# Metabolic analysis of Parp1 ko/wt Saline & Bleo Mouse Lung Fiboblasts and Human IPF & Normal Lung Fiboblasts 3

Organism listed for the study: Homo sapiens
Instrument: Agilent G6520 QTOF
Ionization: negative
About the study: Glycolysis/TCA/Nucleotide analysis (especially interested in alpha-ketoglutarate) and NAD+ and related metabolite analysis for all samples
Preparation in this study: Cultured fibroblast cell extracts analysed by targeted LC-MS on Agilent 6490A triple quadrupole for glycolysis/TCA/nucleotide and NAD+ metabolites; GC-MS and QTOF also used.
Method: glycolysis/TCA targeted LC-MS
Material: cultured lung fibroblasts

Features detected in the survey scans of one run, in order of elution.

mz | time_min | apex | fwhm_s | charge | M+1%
671.463 | 27.68 | 1.6e3 | 71 | - | -
701.510 | 27.68 | 1.5e3 | 60 | - | -
755.983 | 27.68 | 1.0e3 | 73 | - | -
325.016 | 27.70 | 8.8e2 | 6 | - | -
724.983 | 27.70 | 8.4e2 | 30 | - | -
834.526 | 27.70 | 7.5e2 | 46 | 1 | 67
725.505 | 27.71 | 1.2e3 | 138 | - | -
281.249 | 27.71 | 9.1e2 | 9 | - | -
176.987 | 27.73 | 7.6e2 | 22 | - | -
199.169 | 27.73 | 7.1e2 | 48 | - | -
723.488 | 27.75 | 2.3e3 | 202 | - | -
747.508 | 27.75 | 1.1e3 | 60 | - | -
423.091 | 27.75 | 1.1e3 | 67 | - | -
810.526 | 27.75 | 9.9e2 | 50 | 1 | 44
253.217 | 27.76 | 1.2e3 | 32 | - | -
719.464 | 27.76 | 9.6e2 | 43 | - | -
489.276 | 27.76 | 7.2e2 | 24 | - | -
293.178 | 27.78 | 1.7e3 | 189 | - | -
720.472 | 27.78 | 8.1e2 | 14 | - | -
487.282 | 27.78 | 7.6e2 | 21 | - | -
959.997 | 27.80 | 2.6e3 | 16 | 1 | 25
785.973 | 27.80 | 1.9e3 | 5 | - | -
788.542 | 27.80 | 1.8e3 | 69 | - | -
984.002 | 27.80 | 1.6e3 | 34 | - | -
265.145 | 27.80 | 1.3e3 | 18 | - | -
790.550 | 27.80 | 9.7e2 | 48 | - | -
581.951 | 27.80 | 9.6e2 | 7 | - | -
271.157 | 27.81 | 9.0e2 | 51 | - | -
248.042 | 27.83 | 1.0e3 | 5 | - | -
208.071 | 27.85 | 1.2e3 | 56 | - | -
749.509 | 27.85 | 8.4e2 | 54 | - | -
723.979 | 27.85 | 7.3e2 | 24 | - | -
746.510 | 27.86 | 1.0e3 | 41 | - | -
648.472 | 27.86 | 1.0e3 | 7 | - | -
299.001 | 27.86 | 1.0e3 | 38 | - | -
210.927 | 27.88 | 2.4e3 | 7 | - | -
695.463 | 27.90 | 1.3e3 | 70 | - | -
281.250 | 27.90 | 1.2e3 | 6 | - | -
263.052 | 27.90 | 1.1e3 | 14 | - | -
121.034 | 27.90 | 7.8e2 | 16 | - | -
727.537 | 27.90 | 7.1e2 | 42 | - | -
284.266 | 27.91 | 1.1e3 | 17 | - | -
339.032 | 27.91 | 1.0e3 | 23 | - | -
305.021 | 27.91 | 8.3e2 | 29 | - | -
345.087 | 27.93 | 1.0e3 | 55 | - | -
325.019 | 27.93 | 9.2e2 | 34 | - | -
325.181 | 27.93 | 8.0e2 | 19 | - | -
281.246 | 27.95 | 9.4e2 | 14 | - | -
128.035 | 27.96 | 1.3e3 | 14 | - | -
173.956 | 27.96 | 1.0e3 | 63 | - | -
193.056 | 27.98 | 1.2e3 | 8 | - | -
271.087 | 27.98 | 7.2e2 | 32 | - | -
794.555 | 28.01 | 9.6e2 | 27 | 1 | 51
766.532 | 28.03 | 1.2e3 | 61 | - | -
722.503 | 28.03 | 1.2e3 | 62 | - | -
223.021 | 28.03 | 8.8e2 | 22 | - | -
155.945 | 28.03 | 7.9e2 | 15 | - | -
269.246 | 28.03 | 7.2e2 | 54 | - | -
748.518 | 28.05 | 1.2e3 | 42 | - | -
844.607 | 28.05 | 8.4e2 | 124 | - | -
983.992 | 28.08 | 1.4e3 | 15 | - | -
719.463 | 28.08 | 7.1e2 | 32 | - | -
1007.999 | 28.10 | 7.6e2 | 16 | - | -
792.566 | 28.11 | 1.5e3 | 43 | - | -
265.148 | 28.11 | 1.2e3 | 144 | - | -
177.035 | 28.11 | 7.8e2 | 7 | - | -
750.536 | 28.15 | 1.1e3 | 68 | - | -
768.532 | 28.16 | 1.3e3 | 53 | - | -
309.174 | 28.16 | 9.3e2 | 77 | - | -
793.573 | 28.16 | 7.7e2 | 56 | - | -
232.924 | 28.18 | 2.2e3 | 67 | - | -
121.032 | 28.18 | 8.7e2 | 5 | - | -
794.557 | 28.20 | 1.1e3 | 30 | - | -
171.102 | 28.21 | 1.3e3 | 75 | - | -
174.956 | 28.21 | 1.1e3 | 23 | - | -
286.908 | 28.23 | 1.2e3 | 6 | - | -
263.051 | 28.23 | 1.0e3 | 24 | - | -
700.516 | 28.25 | 1.0e3 | 25 | - | -
697.471 | 28.25 | 8.3e2 | 91 | - | -
751.537 | 28.25 | 7.4e2 | 29 | - | -
194.906 | 28.26 | 2.6e3 | 247 | - | -
269.244 | 28.26 | 7.5e2 | 12 | - | -
173.959 | 28.28 | 9.7e2 | 12 | - | -
271.084 | 28.28 | 7.4e2 | 19 | - | -
693.964 | 28.28 | 7.3e2 | 20 | - | -
199.168 | 28.30 | 7.8e2 | 20 | - | -
423.089 | 28.31 | 7.9e2 | 33 | - | -
286.912 | 28.33 | 1.2e3 | 70 | - | -
274.051 | 28.35 | 1.2e3 | 53 | - | -
281.245 | 28.35 | 1.1e3 | 8 | - | -
223.019 | 28.35 | 7.2e2 | 16 | - | -
171.137 | 28.41 | 1.3e3 | 69 | - | -
151.052 | 28.41 | 7.2e2 | 17 | - | -
152.935 | 28.45 | 7.2e2 | 46 | - | -
339.031 | 28.46 | 9.2e2 | 16 | - | -
281.248 | 28.48 | 1.2e3 | 16 | - | -
263.053 | 28.50 | 1.2e3 | 30 | - | -
210.931 | 28.51 | 1.8e3 | 8 | - | -
258.919 | 28.51 | 7.8e2 | 54 | - | -
208.071 | 28.53 | 1.2e3 | 35 | - | -
